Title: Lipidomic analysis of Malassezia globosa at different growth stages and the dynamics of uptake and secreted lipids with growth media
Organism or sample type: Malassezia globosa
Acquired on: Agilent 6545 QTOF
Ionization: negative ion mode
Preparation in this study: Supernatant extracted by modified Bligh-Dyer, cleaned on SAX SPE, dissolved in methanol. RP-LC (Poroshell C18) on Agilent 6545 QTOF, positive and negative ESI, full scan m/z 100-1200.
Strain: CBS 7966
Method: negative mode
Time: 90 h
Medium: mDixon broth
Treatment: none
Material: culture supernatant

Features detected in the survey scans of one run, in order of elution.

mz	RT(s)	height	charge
200.059	1429	1.2e3	-
289.109	1429	1.1e3	-
169.833	1429	9.3e2	-
115.001	1429	2.4e3	-
318.103	1429	1.7e3	-
530.468	1429	1.6e3	-
303.055	1429	1.6e3	-
201.056	1429	1.4e3	-
246.065	1429	1.2e3	-
206.013	1429	1.1e3	-
297.243	1429	9.7e2	-
659.400	1429	2.4e3	1
509.317	1429	1.9e3	-
217.052	1429	1.8e3	-
261.004	1429	1.7e3	-
175.003	1429	1.6e3	-
202.999	1429	1.5e3	-
114.005	1429	1.3e3	-
567.381	1429	1.1e3	-
543.301	1429	1.0e3	-
247.061	1429	9.8e2	-
236.106	1429	9.1e2	-
166.042	1430	1.3e3	-
315.077	1430	1.2e3	-
783.565	1430	1.1e3	-
276.059	1430	9.2e2	-
608.463	1430	9.1e2	-
304.052	1430	1.9e3	-
1754.411	1430	9.9e2	1
500.365	1430	1.9e3	-
224.030	1430	1.7e3	-
218.031	1430	1.0e3	-
216.055	1430	9.7e2	-
383.318	1430	9.6e2	-
587.360	1430	9.1e2	-
260.008	1431	1.2e3	-
1677.393	1431	1.1e3	-
510.321	1431	9.7e2	-
1602.375	1431	9.3e2	-
566.383	1431	2.1e3	-
232.013	1431	1.7e3	-
156.014	1431	1.2e3	-
431.300	1431	1.1e3	-
373.065	1431	1.0e3	-
1956.470	1431	1.0e3	-
113.003	1432	1.6e3	-
1954.473	1432	1.4e3	-
147.009	1432	1.3e3	-
117.000	1432	1.2e3	-
445.086	1432	1.2e3	-
443.320	1432	9.5e2	-
1937.428	1432	2.4e3	1
1603.373	1432	1.2e3	1
1951.476	1432	1.0e3	1
1910.427	1433	1.4e3	1
1955.473	1433	1.3e3	-
414.329	1433	1.2e3	-
372.067	1433	1.5e3	-
225.026	1433	9.3e2	-
461.329	1433	2.1e3	-
371.262	1433	9.1e2	-
415.316	1434	2.4e3	-
157.013	1434	1.4e3	-
218.929	1435	1.0e3	-
204.017	1436	1.5e3	-
770.623	1436	9.9e2	-
414.311	1437	1.7e3	-
457.319	1438	1.3e3	-
517.317	1438	1.1e3	-
572.312	1439	9.4e2	-
490.316	1441	1.0e3	-
559.331	1441	9.6e2	-
701.588	1442	9.8e2	-
335.013	1442	9.4e2	-
415.316	1442	2.4e3	-
559.310	1443	1.1e3	-
487.361	1443	1.8e3	-
721.455	1443	9.5e2	-
573.308	1444	9.9e2	-
755.626	1444	2.1e3	-
147.009	1445	1.1e3	-
756.626	1446	1.1e3	-
166.042	1446	1.0e3	-
461.330	1446	1.8e3	-
460.333	1446	9.9e2	-
982.989	1446	9.5e2	-
755.533	1446	1.1e3	-
444.355	1447	1.1e3	-
503.304	1447	1.0e3	-
472.384	1447	9.8e2	-
531.318	1447	1.6e3	-
501.307	1448	1.4e3	-
769.623	1448	1.6e3	-
428.306	1448	1.5e3	-
429.304	1449	2.1e3	1
415.308	1449	2.1e3	-
205.012	1449	1.2e3	-
559.312	1449	1.2e3	-
542.319	1449	1.1e3	-
430.272	1449	1.8e3	-
488.366	1449	1.0e3	-
543.311	1449	9.2e2	-
1941.437	1449	9.1e2	-
236.106	1449	9.0e2	-
118.899	1450	1.0e3	-
431.300	1450	9.5e2	-
233.009	1450	1.7e3	-
190.004	1450	1.6e3	-
274.059	1450	1.5e3	-
104.021	1450	1.4e3	-
1828.429	1450	1.3e3	-
218.032	1450	1.0e3	-
1826.429	1450	2.3e3	-
217.053	1450	2.1e3	-
299.045	1450	1.9e3	-
146.992	1450	1.1e3	-
557.352	1450	1.0e3	-
246.065	1450	9.1e2	-
232.013	1451	2.5e3	-
289.058	1451	2.4e3	-
319.101	1451	2.3e3	-
165.001	1451	2.3e3	-
445.086	1451	1.4e3	-
303.054	1451	1.3e3	-
289.109	1451	1.0e3	-
403.106	1451	9.7e2	-
421.227	1451	9.3e2	-
479.288	1451	9.3e2	-
277.054	1451	2.4e3	-
275.057	1451	1.8e3	-
247.061	1451	1.3e3	-
203.016	1451	1.2e3	-
202.019	1451	1.2e3	-
202.002	1451	1.2e3	-
172.064	1451	1.1e3	-
117.000	1451	1.1e3	-
1944.454	1451	1.1e3	1
173.060	1451	1.8e3	-
242.177	1451	1.6e3	-
305.104	1451	1.5e3	-
1823.427	1451	1.2e3	1
299.203	1451	1.1e3	-
529.321	1451	9.3e2	-
607.461	1452	1.8e3	1
1827.429	1452	1.7e3	-
104.001	1452	1.2e3	-
276.058	1452	1.2e3	-
288.113	1452	1.1e3	-
1605.372	1452	1.1e3	-
263.058	1452	9.7e2	-
1678.392	1452	1.6e3	-
369.302	1452	1.0e3	-
374.111	1452	9.9e2	-
404.103	1452	9.8e2	-
317.107	1452	9.6e2	-
1676.393	1452	1.5e3	-
304.107	1452	1.3e3	-
915.604	1452	1.1e3	-
1825.430	1453	2.1e3	-
203.000	1453	1.5e3	-
1604.373	1453	1.4e3	-
530.467	1453	1.3e3	-
428.272	1454	2.1e3	-
204.017	1454	1.6e3	-
118.899	1454	1.1e3	-
313.218	1454	1.9e3	-
241.058	1454	1.6e3	-
502.364	1454	1.3e3	-
713.577	1454	1.2e3	-
559.314	1454	1.2e3	-
543.316	1454	1.0e3	1
543.444	1454	9.8e2	-
414.327	1455	1.5e3	-
685.546	1455	1.1e3	-
517.318	1455	1.0e3	-
134.894	1456	2.5e3	-
418.326	1456	1.8e3	-
241.145	1456	9.7e2	-
416.324	1456	2.2e3	-
177.001	1456	1.0e3	-
462.314	1456	1.2e3	-
399.294	1457	1.3e3	-
490.315	1457	9.5e2	-
218.929	1458	1.2e3	-
294.182	1458	1.1e3	-
528.452	1458	1.0e3	-
475.317	1458	1.0e3	-
502.325	1458	9.9e2	-
204.016	1458	9.6e2	-
414.311	1458	1.5e3	-
444.321	1458	1.4e3	-
503.319	1458	1.1e3	-
756.628	1458	9.8e2	-
515.322	1458	2.4e3	-
504.301	1458	9.5e2	-
473.365	1459	9.1e2	-
429.304	1459	2.4e3	1
371.262	1459	9.3e2	-
500.366	1459	2.0e3	-
428.307	1459	1.3e3	-
755.625	1460	1.7e3	-
517.321	1460	1.2e3	-
1054.893	1460	1.2e3	1
203.002	1460	9.9e2	-
443.319	1460	9.9e2	-
527.449	1461	2.2e3	-
769.623	1461	1.3e3	1
557.369	1461	9.3e2	-
1053.889	1461	1.8e3	-
399.312	1461	1.5e3	-
1989.457	1462	1.1e3	1
1981.463	1462	1.1e3	1
447.315	1462	2.3e3	-
167.038	1462	1.0e3	-
257.937	1463	1.0e3	-
509.318	1464	2.5e3	-
113.003	1464	2.4e3	-
297.154	1464	9.7e2	-
272.984	1464	1.8e3	-
415.323	1464	1.7e3	-
207.010	1464	9.5e2	-
201.056	1464	2.1e3	-
275.057	1464	1.7e3	-
305.104	1464	1.6e3	-
146.991	1464	1.1e3	-
261.004	1464	1.1e3	-
230.051	1464	1.0e3	-
264.056	1465	1.9e3	-
404.103	1465	1.6e3	-
190.004	1465	1.6e3	-
289.109	1465	1.6e3	-
1897.463	1465	1.0e3	-
292.055	1465	1.8e3	-
165.001	1465	1.8e3	-
304.107	1465	1.2e3	-
317.107	1465	1.2e3	-
403.107	1465	1.2e3	-
114.005	1465	1.9e3	-
190.019	1465	1.8e3	-
173.061	1465	1.7e3	-
200.059	1465	1.4e3	-
405.099	1465	1.2e3	-
288.111	1465	1.1e3	-
391.104	1465	9.8e2	-
231.048	1465	9.7e2	-
112.007	1466	1.6e3	-
510.319	1466	1.1e3	-
142.925	1466	1.1e3	-
458.320	1466	2.0e3	-
607.461	1466	1.9e3	1
374.112	1466	1.5e3	-
1177.785	1466	1.4e3	-
146.012	1466	1.2e3	-
216.054	1466	1.8e3	-
1679.392	1466	1.2e3	-
454.292	1467	1.6e3	-
157.014	1467	1.6e3	-
567.381	1467	1.5e3	1
1028.872	1467	1.1e3	-
713.623	1467	2.0e3	1
764.602	1467	1.8e3	1
1753.410	1467	1.5e3	-
1603.374	1467	1.3e3	-
118.997	1467	9.6e2	-
530.326	1467	1.1e3	-
1601.373	1467	1.1e3	-
685.546	1467	9.2e2	-
257.937	1468	9.1e2	-
530.468	1468	1.4e3	-
443.303	1469	1.3e3	-
1829.440	1469	1.1e3	-
1527.355	1469	1.0e3	-
503.321	1469	9.4e2	-
460.334	1469	1.1e3	-
485.316	1469	2.0e3	-
372.068	1469	1.8e3	-
755.625	1469	1.6e3	-
1750.413	1469	1.5e3	1
239.076	1469	9.0e2	-
373.065	1470	1.2e3	-
471.333	1470	1.2e3	1
1528.356	1470	1.1e3	1
335.013	1470	1.0e3	-
412.313	1470	1.5e3	-
517.321	1470	1.0e3	-
473.365	1470	9.4e2	-
721.456	1470	9.3e2	-
515.322	1471	1.7e3	-
242.177	1471	1.6e3	-
500.366	1471	1.5e3	-
502.365	1471	1.2e3	1
461.328	1471	2.5e3	-
1754.408	1471	1.0e3	-
488.366	1471	9.4e2	-
429.303	1472	2.2e3	1
1677.392	1472	1.8e3	-
1752.412	1472	1.6e3	-
223.045	1472	9.1e2	-
953.663	1473	1.7e3	-
1602.374	1473	1.3e3	-
1530.354	1473	1.1e3	-
161.005	1473	1.1e3	-
475.317	1473	1.0e3	-
202.002	1473	1.7e3	-
172.064	1473	1.6e3	-
315.078	1473	1.5e3	-
239.076	1473	9.7e2	-
129.054	1474	1.4e3	-
709.649	1474	1.0e3	-
375.106	1474	9.6e2	-
156.014	1474	1.4e3	-
289.108	1474	1.3e3	-
146.991	1474	1.1e3	-
375.109	1474	1.1e3	-
303.055	1474	2.0e3	-
305.103	1474	2.0e3	-
201.056	1474	1.8e3	-
747.618	1474	1.8e3	-
317.107	1474	1.6e3	-
304.107	1474	1.5e3	-
203.017	1474	1.4e3	-
157.014	1474	1.4e3	-
308.042	1474	1.2e3	-
390.106	1474	1.1e3	-
405.100	1474	9.2e2	-
374.111	1474	9.2e2	-
104.021	1475	2.2e3	-
404.102	1475	1.2e3	-
309.174	1475	1.2e3	-
177.001	1475	1.1e3	-
915.601	1475	1.0e3	-
292.055	1475	1.6e3	-
288.113	1475	1.3e3	-
1027.869	1475	1.1e3	-
199.060	1475	1.1e3	-
225.026	1475	1.9e3	-
233.009	1476	1.5e3	-
445.086	1476	1.1e3	-
701.585	1476	9.9e2	-
241.058	1476	2.0e3	-
337.207	1476	1.9e3	-
297.154	1476	1.1e3	-
142.925	1476	1.0e3	-
954.666	1477	1.0e3	-
233.007	1477	1.2e3	-
515.322	1477	1.9e3	-
299.045	1477	1.7e3	-
1749.417	1477	9.6e2	-
460.333	1477	9.6e2	-
530.322	1477	9.5e2	-
1680.391	1477	9.2e2	-
104.001	1478	1.3e3	-
1902.449	1478	1.2e3	-
458.315	1478	2.5e3	-
489.318	1478	1.7e3	-
443.318	1478	1.3e3	-
1897.450	1478	1.0e3	-
357.015	1478	9.4e2	-
501.363	1478	2.3e3	-
415.317	1479	2.2e3	-
514.324	1479	1.1e3	-
235.024	1479	1.0e3	-
299.027	1479	9.2e2	-
460.318	1479	2.0e3	-
384.251	1479	9.9e2	-
414.310	1479	1.3e3	-
169.833	1479	1.2e3	-
479.288	1480	1.0e3	-
139.007	1480	2.1e3	-
263.058	1480	9.4e2	-
274.060	1480	1.5e3	-
317.107	1481	1.5e3	-
218.068	1481	9.4e2	-
203.000	1481	1.4e3	-
132.996	1481	9.8e2	-
308.041	1481	9.7e2	-
117.000	1482	1.7e3	-
173.061	1482	1.6e3	-
163.003	1482	1.7e3	-
403.106	1482	1.3e3	-
170.833	1482	1.2e3	-
230.051	1482	1.1e3	-
216.054	1482	1.5e3	-
381.233	1483	1.4e3	-
123.012	1483	9.6e2	-
515.324	1483	9.6e2	-
730.621	1484	2.3e3	-
501.363	1484	1.8e3	-
190.004	1484	1.6e3	-
167.038	1484	1.1e3	-
415.316	1484	2.1e3	-
551.255	1484	1.3e3	1
461.324	1485	1.2e3	-
218.928	1485	1.1e3	-
455.289	1485	1.0e3	-
147.009	1486	2.1e3	-
132.014	1486	1.7e3	-
726.647	1486	1.1e3	-
132.995	1486	9.6e2	-
191.015	1486	1.7e3	-
